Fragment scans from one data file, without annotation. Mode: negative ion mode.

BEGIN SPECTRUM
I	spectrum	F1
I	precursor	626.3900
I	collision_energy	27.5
|m/z|интенсивность|
|-----|-----|
|61.9883|1.000|
END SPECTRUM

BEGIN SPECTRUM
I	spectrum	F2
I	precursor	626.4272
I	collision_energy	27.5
|m/z|интенсивность|
|-----|-----|
|61.9883|1.000|
END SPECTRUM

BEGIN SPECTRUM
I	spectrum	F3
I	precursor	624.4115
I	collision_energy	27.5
|m/z|интенсивность|
|-----|-----|
|61.9883|1.000|
END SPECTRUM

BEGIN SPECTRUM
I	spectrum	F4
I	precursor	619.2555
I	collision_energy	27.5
|m/z|интенсивность|
|-----|-----|
|78.9590|0.174|
|255.2327|0.152|
|416.1638|0.140|
|459.1822|0.947|
|460.1857|0.114|
|473.1984|0.153|
|518.1956|0.486|
|533.2190|1.000|
|534.2222|0.135|
|619.2568|0.871|
END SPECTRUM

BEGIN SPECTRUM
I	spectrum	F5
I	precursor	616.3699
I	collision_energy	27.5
|m/z|интенсивность|
|-----|-----|
|61.9883|1.000|
|78.9590|0.089|
|152.9958|0.073|
|197.1192|0.024|
|255.2330|0.113|
|391.2254|0.024|
|553.3745|0.065|
END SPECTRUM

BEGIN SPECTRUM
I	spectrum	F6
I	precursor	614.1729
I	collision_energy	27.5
|m/z|интенсивность|
|-----|-----|
|61.9883|1.000|
|93.0344|0.032|
|191.0560|0.111|
|192.0593|0.025|
|517.1295|0.025|
END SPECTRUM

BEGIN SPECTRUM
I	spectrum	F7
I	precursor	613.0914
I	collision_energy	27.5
|m/z|интенсивность|
|-----|-----|
|79.9573|0.029|
|96.9601|1.000|
|135.0452|0.139|
|179.0349|0.144|
|191.0560|0.304|
|353.0874|0.292|
|515.1191|0.023|
END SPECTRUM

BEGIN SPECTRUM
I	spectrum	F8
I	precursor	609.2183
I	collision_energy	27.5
|m/z|интенсивность|
|-----|-----|
|59.0138|1.000|
|61.9883|0.027|
|93.0347|0.026|
|161.0244|0.033|
|191.0561|0.112|
|219.0300|0.032|
|339.0869|0.054|
|342.1106|0.040|
|357.1342|0.154|
|369.1339|0.162|
END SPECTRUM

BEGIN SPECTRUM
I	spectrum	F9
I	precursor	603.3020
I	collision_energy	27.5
|m/z|интенсивность|
|-----|-----|
|60.9931|0.182|
|87.0087|0.029|
|88.0040|0.123|
|88.9880|1.000|
|89.0244|0.952|
|104.9908|0.029|
|246.8702|0.032|
|399.0132|0.034|
|474.2207|0.030|
|498.8503|0.032|
END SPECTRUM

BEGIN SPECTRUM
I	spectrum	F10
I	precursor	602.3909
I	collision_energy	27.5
|m/z|интенсивность|
|-----|-----|
|61.9883|1.000|
END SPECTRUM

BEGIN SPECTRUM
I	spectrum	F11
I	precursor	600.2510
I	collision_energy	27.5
|m/z|интенсивность|
|-----|-----|
|61.9883|1.000|
END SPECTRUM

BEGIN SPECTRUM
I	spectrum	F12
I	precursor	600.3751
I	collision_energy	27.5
|m/z|интенсивность|
|-----|-----|
|61.9883|1.000|
|152.9957|0.023|
|255.2311|0.022|
END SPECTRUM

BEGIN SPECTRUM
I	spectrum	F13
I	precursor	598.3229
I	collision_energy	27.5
|m/z|интенсивность|
|-----|-----|
|61.9883|1.000|
|125.0244|0.050|
|191.0558|0.145|
|225.1132|0.023|
|243.1239|0.021|
|309.2069|0.071|
|480.1732|0.020|
|535.3257|0.040|
END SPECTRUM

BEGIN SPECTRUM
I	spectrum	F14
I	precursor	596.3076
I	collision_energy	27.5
|m/z|интенсивность|
|-----|-----|
|61.9883|1.000|
|69.0345|0.044|
|151.1129|0.054|
|161.0961|0.053|
|179.1080|0.229|
|197.1179|0.132|
|241.1082|0.121|
|291.1956|0.085|
|309.2063|0.078|
|533.3099|0.364|
END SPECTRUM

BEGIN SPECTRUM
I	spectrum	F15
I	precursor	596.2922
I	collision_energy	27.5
|m/z|интенсивность|
|-----|-----|
|61.9883|1.000|
|191.0560|0.024|
END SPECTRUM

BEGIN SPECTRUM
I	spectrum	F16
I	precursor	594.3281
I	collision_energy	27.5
|m/z|интенсивность|
|-----|-----|
|61.9883|1.000|
END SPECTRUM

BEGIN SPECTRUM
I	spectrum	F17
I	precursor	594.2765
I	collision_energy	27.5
|m/z|интенсивность|
|-----|-----|
|59.0139|0.021|
|61.9883|1.000|
|85.0295|0.025|
|191.0561|0.167|
|403.1756|0.043|
END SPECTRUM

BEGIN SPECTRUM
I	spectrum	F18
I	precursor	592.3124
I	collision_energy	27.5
|m/z|интенсивность|
|-----|-----|
|61.9883|1.000|
END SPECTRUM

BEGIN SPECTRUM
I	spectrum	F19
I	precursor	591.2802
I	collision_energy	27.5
|m/z|интенсивность|
|-----|-----|
|78.9590|0.131|
|85.0294|0.031|
|108.0217|0.818|
|109.0295|0.358|
|152.0114|0.580|
|152.9958|0.065|
|153.0193|0.217|
|211.1339|0.082|
|293.2112|0.028|
|591.2805|1.000|
END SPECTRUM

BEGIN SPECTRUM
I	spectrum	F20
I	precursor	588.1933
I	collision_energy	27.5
|m/z|интенсивность|
|-----|-----|
|61.9883|1.000|
|191.0558|0.041|
END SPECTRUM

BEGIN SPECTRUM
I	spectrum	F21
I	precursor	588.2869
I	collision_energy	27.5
|m/z|интенсивность|
|-----|-----|
|61.9883|1.000|
END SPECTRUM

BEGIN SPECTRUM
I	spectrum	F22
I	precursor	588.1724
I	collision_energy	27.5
|m/z|интенсивность|
|-----|-----|
|58.0296|0.026|
|61.9883|0.923|
|85.0295|0.049|
|93.0346|0.035|
|125.0244|0.024|
|147.0451|0.048|
|164.0714|0.160|
|191.0560|1.000|
|206.0820|0.218|
|337.0922|0.188|
END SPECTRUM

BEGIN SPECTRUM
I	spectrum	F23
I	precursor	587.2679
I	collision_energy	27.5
|m/z|интенсивность|
|-----|-----|
|61.9883|0.069|
|78.9591|0.028|
|96.9695|0.035|
|99.9258|0.106|
|100.9336|0.063|
|115.9208|1.000|
|116.9209|0.034|
|116.9287|0.069|
|569.2596|0.022|
|587.2678|0.665|
END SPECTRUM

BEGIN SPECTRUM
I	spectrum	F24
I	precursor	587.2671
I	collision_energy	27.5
|m/z|интенсивность|
|-----|-----|
|61.9883|0.098|
|78.9589|0.048|
|96.9695|0.028|
|99.9259|0.125|
|100.9335|0.043|
|115.9208|1.000|
|116.9207|0.041|
|116.9285|0.062|
|291.1969|0.030|
|587.2676|0.610|
END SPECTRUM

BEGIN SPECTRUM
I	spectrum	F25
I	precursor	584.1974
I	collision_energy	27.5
|m/z|интенсивность|
|-----|-----|
|61.9883|1.000|
END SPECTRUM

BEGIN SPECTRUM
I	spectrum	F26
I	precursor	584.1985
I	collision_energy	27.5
|m/z|интенсивность|
|-----|-----|
|61.9883|1.000|
END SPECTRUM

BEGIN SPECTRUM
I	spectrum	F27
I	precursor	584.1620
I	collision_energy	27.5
|m/z|интенсивность|
|-----|-----|
|61.9883|1.000|
|161.0247|0.022|
|163.0400|0.023|
|179.0345|0.021|
|191.0556|0.028|
END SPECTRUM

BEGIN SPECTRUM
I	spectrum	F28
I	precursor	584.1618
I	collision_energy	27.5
|m/z|интенсивность|
|-----|-----|
|61.9883|1.000|
|150.0324|0.063|
|165.0555|0.061|
|191.0560|0.075|
|195.0661|0.039|
END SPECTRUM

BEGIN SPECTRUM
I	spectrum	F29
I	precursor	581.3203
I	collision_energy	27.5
|m/z|интенсивность|
|-----|-----|
|61.9883|1.000|
END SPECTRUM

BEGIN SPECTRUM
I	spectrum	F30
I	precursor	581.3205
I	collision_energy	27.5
|m/z|интенсивность|
|-----|-----|
|61.9883|1.000|
|279.2326|0.025|
END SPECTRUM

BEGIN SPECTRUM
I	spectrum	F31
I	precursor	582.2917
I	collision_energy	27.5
|m/z|интенсивность|
|-----|-----|
|61.9883|1.000|
|209.1190|0.030|
|213.1117|0.021|
|305.1760|0.033|
|323.1852|0.025|
|582.2939|0.022|
END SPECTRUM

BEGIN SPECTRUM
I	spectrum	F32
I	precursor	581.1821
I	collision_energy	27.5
|m/z|интенсивность|
|-----|-----|
|78.9590|1.000|
|115.9207|0.318|
|116.9285|0.309|
|152.9958|0.236|
|178.8842|0.182|
|179.8921|0.367|
|180.9001|0.274|
|196.8948|0.437|
|236.9260|0.340|
|581.1822|0.838|
END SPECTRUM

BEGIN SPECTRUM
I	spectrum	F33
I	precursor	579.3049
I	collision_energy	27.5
|m/z|интенсивность|
|-----|-----|
|61.9883|1.000|
|277.2168|0.021|
END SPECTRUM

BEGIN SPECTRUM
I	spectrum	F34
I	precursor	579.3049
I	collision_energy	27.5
|m/z|интенсивность|
|-----|-----|
|61.9883|1.000|
END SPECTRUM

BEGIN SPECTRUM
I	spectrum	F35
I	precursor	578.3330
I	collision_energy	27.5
|m/z|интенсивность|
|-----|-----|
|61.9883|1.000|
|277.2181|0.049|
|278.2198|0.055|
END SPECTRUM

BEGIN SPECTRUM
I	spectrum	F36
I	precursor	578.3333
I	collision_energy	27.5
|m/z|интенсивность|
|-----|-----|
|61.9883|1.000|
END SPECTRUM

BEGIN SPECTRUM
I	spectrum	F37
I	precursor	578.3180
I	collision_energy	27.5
|m/z|интенсивность|
|-----|-----|
|61.9883|1.000|
|80.9651|0.099|
|94.9809|0.029|
|225.0067|0.024|
|279.2319|0.024|
END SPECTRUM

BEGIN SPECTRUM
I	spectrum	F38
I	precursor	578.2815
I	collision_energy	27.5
|m/z|интенсивность|
|-----|-----|
|61.9883|1.000|
|191.0557|0.023|
END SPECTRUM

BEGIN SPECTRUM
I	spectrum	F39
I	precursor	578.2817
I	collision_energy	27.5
|m/z|интенсивность|
|-----|-----|
|61.9883|1.000|
|191.0560|0.025|
END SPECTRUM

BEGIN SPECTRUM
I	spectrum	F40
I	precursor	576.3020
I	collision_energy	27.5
|m/z|интенсивность|
|-----|-----|
|61.9883|1.000|
|80.9650|0.022|
END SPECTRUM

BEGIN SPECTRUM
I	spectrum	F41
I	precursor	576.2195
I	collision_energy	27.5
|m/z|интенсивность|
|-----|-----|
|61.9883|1.000|
END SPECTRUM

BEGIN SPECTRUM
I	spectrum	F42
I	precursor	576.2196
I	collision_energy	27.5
|m/z|интенсивность|
|-----|-----|
|59.0138|0.039|
|61.9883|1.000|
|191.0560|0.034|
END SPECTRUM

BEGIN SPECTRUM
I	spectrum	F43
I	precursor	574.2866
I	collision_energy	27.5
|m/z|интенсивность|
|-----|-----|
|61.9883|1.000|
END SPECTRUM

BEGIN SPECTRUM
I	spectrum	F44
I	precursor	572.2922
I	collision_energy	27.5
|m/z|интенсивность|
|-----|-----|
|61.9883|1.000|
|137.0243|0.041|
END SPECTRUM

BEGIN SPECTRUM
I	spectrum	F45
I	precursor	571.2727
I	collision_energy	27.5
|m/z|интенсивность|
|-----|-----|
|61.9884|0.038|
|78.9591|0.026|
|96.9697|0.033|
|99.9259|0.257|
|100.9336|0.063|
|115.9208|0.736|
|116.9207|0.029|
|116.9286|0.037|
|553.2603|0.019|
|571.2729|1.000|
END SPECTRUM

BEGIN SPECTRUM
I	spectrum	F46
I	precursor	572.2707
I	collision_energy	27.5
|m/z|интенсивность|
|-----|-----|
|61.9883|1.000|
END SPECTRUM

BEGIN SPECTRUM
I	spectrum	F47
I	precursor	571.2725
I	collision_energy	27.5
|m/z|интенсивность|
|-----|-----|
|61.9883|0.029|
|99.9258|0.110|
|100.9336|0.061|
|115.9208|1.000|
|116.9208|0.036|
|116.9286|0.048|
|571.2729|0.624|
END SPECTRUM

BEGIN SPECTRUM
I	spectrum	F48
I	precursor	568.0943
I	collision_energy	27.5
|m/z|интенсивность|
|-----|-----|
|61.9883|1.000|
END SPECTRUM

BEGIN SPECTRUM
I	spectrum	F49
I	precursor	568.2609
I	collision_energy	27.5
|m/z|интенсивность|
|-----|-----|
|61.9883|1.000|
|331.2488|0.023|
|332.2524|0.029|
END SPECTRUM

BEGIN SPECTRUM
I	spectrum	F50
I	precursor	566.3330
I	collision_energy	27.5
|m/z|интенсивность|
|-----|-----|
|59.0137|0.020|
|61.9883|1.000|
END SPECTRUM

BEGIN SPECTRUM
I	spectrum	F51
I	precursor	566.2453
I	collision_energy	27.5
|m/z|интенсивность|
|-----|-----|
|61.9883|1.000|
END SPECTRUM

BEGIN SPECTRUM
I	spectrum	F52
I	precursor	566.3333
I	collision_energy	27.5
|m/z|интенсивность|
|-----|-----|
|59.0137|0.035|
|61.9883|1.000|
END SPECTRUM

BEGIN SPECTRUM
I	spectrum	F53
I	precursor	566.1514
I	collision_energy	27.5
|m/z|интенсивность|
|-----|-----|
|61.9883|1.000|
|135.0453|0.191|
|149.0605|0.035|
|161.0243|0.135|
|177.0555|0.068|
|179.0349|0.196|
|221.0454|0.092|
|251.0555|0.106|
|281.0665|0.170|
|341.0873|0.171|
END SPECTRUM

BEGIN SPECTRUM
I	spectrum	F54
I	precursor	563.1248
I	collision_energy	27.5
|m/z|интенсивность|
|-----|-----|
|78.9590|0.023|
|85.0295|0.043|
|87.0084|0.024|
|93.0342|0.025|
|96.9601|0.025|
|173.0452|0.021|
|191.0561|1.000|
|192.0600|0.029|
|209.0659|0.023|
|353.0874|0.164|
END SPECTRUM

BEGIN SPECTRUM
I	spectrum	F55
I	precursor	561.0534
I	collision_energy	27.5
|m/z|интенсивность|
|-----|-----|
|79.9574|0.037|
|96.9601|1.000|
|271.0245|0.020|
|300.0275|0.046|
|301.0349|0.022|
|463.0880|0.059|
END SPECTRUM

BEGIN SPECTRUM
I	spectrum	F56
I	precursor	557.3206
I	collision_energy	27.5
|m/z|интенсивность|
|-----|-----|
|61.9883|1.000|
END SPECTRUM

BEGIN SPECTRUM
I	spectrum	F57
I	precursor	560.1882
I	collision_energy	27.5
|m/z|интенсивность|
|-----|-----|
|61.9883|1.000|
END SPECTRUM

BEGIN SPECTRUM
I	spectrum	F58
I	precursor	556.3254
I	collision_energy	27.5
|m/z|интенсивность|
|-----|-----|
|61.9883|1.000|
|279.2328|0.035|
|471.3476|0.197|
|556.3252|0.828|
END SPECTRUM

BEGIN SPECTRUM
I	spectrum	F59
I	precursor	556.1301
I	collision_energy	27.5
|m/z|интенсивность|
|-----|-----|
|61.9883|0.718|
|133.0295|0.253|
|135.0452|0.181|
|153.0194|0.120|
|154.0281|0.085|
|161.0244|0.772|
|179.0347|0.147|
|323.0782|0.081|
|493.1352|1.000|
|494.1365|0.109|
END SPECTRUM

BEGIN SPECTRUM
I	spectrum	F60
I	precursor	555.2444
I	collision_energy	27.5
|m/z|интенсивность|
|-----|-----|
|61.9883|0.045|
|109.0295|0.023|
|135.0452|1.000|
|136.0484|0.032|
|137.0244|0.075|
|139.0401|0.034|
|165.0192|0.057|
|183.0297|0.022|
|495.2820|0.022|
|555.2476|0.035|
END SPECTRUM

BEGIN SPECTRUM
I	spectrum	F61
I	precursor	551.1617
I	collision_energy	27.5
|m/z|интенсивность|
|-----|-----|
|59.0138|0.258|
|69.0346|0.421|
|121.0659|0.181|
|135.0453|1.000|
|179.0349|0.152|
|191.0561|0.651|
|209.0455|0.182|
|377.0876|0.168|
|507.1714|0.203|
|551.1570|0.547|
END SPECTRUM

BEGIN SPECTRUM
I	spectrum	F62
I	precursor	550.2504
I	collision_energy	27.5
|m/z|интенсивность|
|-----|-----|
|61.9883|1.000|
END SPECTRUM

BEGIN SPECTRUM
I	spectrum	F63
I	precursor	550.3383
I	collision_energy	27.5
|m/z|интенсивность|
|-----|-----|
|61.9883|1.000|
|69.9730|0.042|
|95.0508|0.044|
|243.1229|0.079|
END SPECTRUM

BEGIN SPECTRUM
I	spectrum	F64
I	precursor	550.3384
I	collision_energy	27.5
|m/z|интенсивность|
|-----|-----|
|59.0138|0.034|
|61.9883|1.000|
END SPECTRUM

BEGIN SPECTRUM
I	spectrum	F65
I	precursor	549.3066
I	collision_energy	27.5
|m/z|интенсивность|
|-----|-----|
|59.0136|0.033|
|69.0345|0.031|
|125.0971|0.026|
|179.1078|0.064|
|197.1182|0.581|
|241.1080|1.000|
|242.1120|0.046|
|289.1805|0.026|
|307.1898|0.038|
|549.3101|0.071|
END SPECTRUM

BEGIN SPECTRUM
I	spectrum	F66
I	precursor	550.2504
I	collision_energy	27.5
|m/z|интенсивность|
|-----|-----|
|59.0137|0.036|
|61.9883|1.000|
|177.0193|0.086|
|178.0225|0.040|
|191.0560|0.070|
END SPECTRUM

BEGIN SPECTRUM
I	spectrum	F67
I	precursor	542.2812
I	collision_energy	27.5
|m/z|интенсивность|
|-----|-----|
|61.9883|1.000|
END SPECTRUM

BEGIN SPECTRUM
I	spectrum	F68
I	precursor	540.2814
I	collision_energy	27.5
|m/z|интенсивность|
|-----|-----|
|61.9883|1.000|
|78.9592|0.022|
|255.2329|0.114|
|480.3092|0.070|
END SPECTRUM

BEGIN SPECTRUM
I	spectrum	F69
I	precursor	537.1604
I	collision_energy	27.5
|m/z|интенсивность|
|-----|-----|
|69.8789|0.026|
|69.8830|0.026|
|85.0296|0.073|
|93.0345|0.026|
|127.0399|0.022|
|191.0560|1.000|
|192.0593|0.039|
|353.0880|0.056|
END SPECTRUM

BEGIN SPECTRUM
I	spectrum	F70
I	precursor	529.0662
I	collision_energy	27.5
|m/z|интенсивность|
|-----|-----|
|78.9591|0.096|
|79.9575|0.035|
|96.9601|1.000|
|134.0374|0.070|
|193.0504|0.077|
|227.0348|0.060|
|255.0300|0.093|
|284.0327|0.106|
|285.0400|0.102|
|431.0980|0.212|
END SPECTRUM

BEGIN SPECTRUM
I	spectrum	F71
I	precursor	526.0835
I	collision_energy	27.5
|m/z|интенсивность|
|-----|-----|
|61.9882|0.156|
|178.9989|0.046|
|227.0350|0.046|
|243.0285|0.060|
|255.0292|0.207|
|271.0245|0.413|
|300.0276|0.958|
|301.0349|0.445|
|463.0872|1.000|
|464.0915|0.101|
END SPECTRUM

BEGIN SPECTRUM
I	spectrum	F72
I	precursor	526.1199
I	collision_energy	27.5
|m/z|интенсивность|
|-----|-----|
|61.9883|1.000|
|124.0165|0.138|
|133.0297|0.239|
|135.0452|0.111|
|161.0244|0.937|
|179.0350|0.080|
|300.0279|0.081|
|301.0348|0.066|
|463.1269|0.880|
|464.1281|0.073|
END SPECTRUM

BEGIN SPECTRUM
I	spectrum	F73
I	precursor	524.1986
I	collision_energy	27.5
|m/z|интенсивность|
|-----|-----|
|61.9883|1.000|
END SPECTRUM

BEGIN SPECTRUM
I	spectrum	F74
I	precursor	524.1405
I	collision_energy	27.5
|m/z|интенсивность|
|-----|-----|
|61.9883|0.778|
|133.0296|0.295|
|135.0453|0.150|
|161.0243|1.000|
|162.0278|0.068|
|169.0140|0.061|
|179.0347|0.065|
|191.0557|0.055|
|461.1452|0.891|
|462.1478|0.053|
END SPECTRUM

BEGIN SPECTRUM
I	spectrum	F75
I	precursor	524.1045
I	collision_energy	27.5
|m/z|интенсивность|
|-----|-----|
|59.0138|0.044|
|61.9883|1.000|
|149.0245|0.048|
|161.0241|0.072|
|164.0479|0.069|
|179.0710|0.057|
|311.9905|0.115|
|314.0420|0.058|
|327.0147|0.174|
|461.1067|0.132|
END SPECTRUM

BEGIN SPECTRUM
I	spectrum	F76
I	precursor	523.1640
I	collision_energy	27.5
|m/z|интенсивность|
|-----|-----|
|59.0138|0.046|
|71.0138|0.033|
|78.9588|0.028|
|85.0297|0.023|
|101.0245|0.043|
|120.9965|1.000|
|137.0245|0.021|
|165.0196|0.023|
|191.0563|0.057|
|391.2691|0.039|
END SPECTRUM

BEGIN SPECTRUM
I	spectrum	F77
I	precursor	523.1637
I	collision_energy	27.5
|m/z|интенсивность|
|-----|-----|
|59.0137|0.022|
|120.9966|1.000|
END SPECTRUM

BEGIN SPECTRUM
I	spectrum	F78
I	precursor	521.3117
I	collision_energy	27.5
|m/z|интенсивность|
|-----|-----|
|151.1127|0.220|
|169.1234|1.000|
|171.1024|0.092|
|185.1180|0.131|
|213.1130|0.983|
|245.1904|0.179|
|289.1808|0.571|
|307.1914|0.612|
|325.2012|0.130|
|521.3105|0.107|
END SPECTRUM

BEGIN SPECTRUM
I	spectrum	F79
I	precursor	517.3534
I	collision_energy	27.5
|m/z|интенсивность|
|-----|-----|
|59.0138|1.000|
END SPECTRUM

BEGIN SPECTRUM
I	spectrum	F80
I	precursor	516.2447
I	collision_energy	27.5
|m/z|интенсивность|
|-----|-----|
|61.9883|1.000|
END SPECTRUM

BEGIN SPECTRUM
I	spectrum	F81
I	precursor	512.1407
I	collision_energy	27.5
|m/z|интенсивность|
|-----|-----|
|61.9882|0.029|
|85.0295|0.076|
|93.0346|0.039|
|109.0293|0.025|
|133.0295|0.029|
|135.0452|0.027|
|187.0766|0.096|
|191.0560|1.000|
|257.0817|0.154|
|449.1436|0.065|
END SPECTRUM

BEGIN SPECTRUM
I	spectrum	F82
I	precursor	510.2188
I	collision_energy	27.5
|m/z|интенсивность|
|-----|-----|
|61.9883|1.000|
END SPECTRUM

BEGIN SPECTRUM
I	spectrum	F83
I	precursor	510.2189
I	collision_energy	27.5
|m/z|интенсивность|
|-----|-----|
|61.9883|1.000|
END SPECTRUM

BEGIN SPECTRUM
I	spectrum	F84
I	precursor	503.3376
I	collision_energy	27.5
|m/z|интенсивность|
|-----|-----|
|191.0562|0.023|
|503.3376|1.000|
END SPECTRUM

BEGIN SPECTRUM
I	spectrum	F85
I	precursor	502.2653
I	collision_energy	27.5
|m/z|интенсивность|
|-----|-----|
|61.9883|1.000|
END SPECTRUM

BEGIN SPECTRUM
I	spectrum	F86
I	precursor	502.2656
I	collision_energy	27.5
|m/z|интенсивность|
|-----|-----|
|61.9883|1.000|
END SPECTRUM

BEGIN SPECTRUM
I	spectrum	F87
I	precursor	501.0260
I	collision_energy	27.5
|m/z|интенсивность|
|-----|-----|
|59.0138|0.737|
|157.0362|0.033|
|174.9924|0.194|
|201.0254|0.308|
|202.0270|0.021|
|217.0028|1.000|
|343.0364|0.026|
|359.0146|0.592|
|360.0161|0.058|
END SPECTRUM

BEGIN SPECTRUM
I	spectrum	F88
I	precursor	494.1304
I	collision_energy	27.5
|m/z|интенсивность|
|-----|-----|
|59.0138|0.068|
|61.9883|0.533|
|71.0137|0.050|
|133.0296|0.337|
|134.0327|0.095|
|135.0453|0.079|
|161.0244|1.000|
|162.0278|0.276|
|191.0560|0.120|
|431.1344|0.362|
END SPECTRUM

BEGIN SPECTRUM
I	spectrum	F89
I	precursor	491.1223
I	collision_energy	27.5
|m/z|интенсивность|
|-----|-----|
|63.9624|0.297|
|72.9931|0.233|
|73.9832|0.072|
|117.9730|0.184|
|135.9835|1.000|
|191.0557|0.039|
END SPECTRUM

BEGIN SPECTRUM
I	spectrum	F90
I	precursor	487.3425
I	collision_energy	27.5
|m/z|интенсивность|
|-----|-----|
|421.3104|0.005|
|441.3338|0.005|
|487.3426|1.000|
END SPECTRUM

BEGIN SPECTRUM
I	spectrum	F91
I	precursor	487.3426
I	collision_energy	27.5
|m/z|интенсивность|
|-----|-----|
|409.3117|0.011|
|487.3427|1.000|
END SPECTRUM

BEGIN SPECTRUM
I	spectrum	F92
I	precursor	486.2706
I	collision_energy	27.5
|m/z|интенсивность|
|-----|-----|
|61.9883|1.000|
|424.2907|0.048|
|440.3236|0.098|
|442.2993|0.021|
END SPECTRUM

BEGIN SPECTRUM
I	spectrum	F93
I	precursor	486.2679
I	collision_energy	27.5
|m/z|интенсивность|
|-----|-----|
|78.9591|0.031|
|88.0404|0.571|
|163.1127|0.033|
|187.1124|0.023|
|191.0557|0.023|
|309.2226|0.027|
|337.2172|1.000|
|338.2205|0.103|
|486.2698|0.104|
END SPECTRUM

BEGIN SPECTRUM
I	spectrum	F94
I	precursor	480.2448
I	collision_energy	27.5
|m/z|интенсивность|
|-----|-----|
|59.0138|0.097|
|61.9883|0.407|
|71.0138|0.047|
|85.0295|0.035|
|89.0245|0.039|
|133.0295|0.243|
|135.0453|0.044|
|161.0244|1.000|
|191.0561|0.274|
|319.1396|0.144|
END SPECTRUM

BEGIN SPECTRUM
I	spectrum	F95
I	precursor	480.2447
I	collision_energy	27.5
|m/z|интенсивность|
|-----|-----|
|61.9883|1.000|
|78.9590|0.050|
|125.0248|0.021|
|152.9961|0.020|
|191.0567|0.023|
END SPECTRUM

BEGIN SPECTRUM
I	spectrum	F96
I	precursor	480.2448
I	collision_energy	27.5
|m/z|интенсивность|
|-----|-----|
|59.0138|0.097|
|61.9883|0.407|
|71.0138|0.047|
|85.0295|0.035|
|89.0245|0.039|
|133.0295|0.243|
|135.0453|0.044|
|161.0244|1.000|
|191.0561|0.274|
|319.1396|0.144|
END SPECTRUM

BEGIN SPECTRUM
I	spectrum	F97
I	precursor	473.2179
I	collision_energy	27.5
|m/z|интенсивность|
|-----|-----|
|59.0138|1.000|
|61.9882|0.044|
|70.0327|0.040|
|70.0368|0.024|
END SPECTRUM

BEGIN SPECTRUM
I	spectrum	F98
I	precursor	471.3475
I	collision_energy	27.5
|m/z|интенсивность|
|-----|-----|
|70.0242|0.007|
|423.3298|0.005|
|471.3475|1.000|
END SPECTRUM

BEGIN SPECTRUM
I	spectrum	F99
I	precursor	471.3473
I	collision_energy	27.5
|m/z|интенсивность|
|-----|-----|
|71.0088|0.006|
|471.3475|1.000|
END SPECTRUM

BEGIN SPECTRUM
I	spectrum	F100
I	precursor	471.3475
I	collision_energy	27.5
|m/z|интенсивность|
|-----|-----|
|471.3474|1.000|
END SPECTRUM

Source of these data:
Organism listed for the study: Nyssa sinensis
MS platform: Q Exactive
Project: Reference metabolome of Nyssa sinensis, several tissues, redundant spectra removed
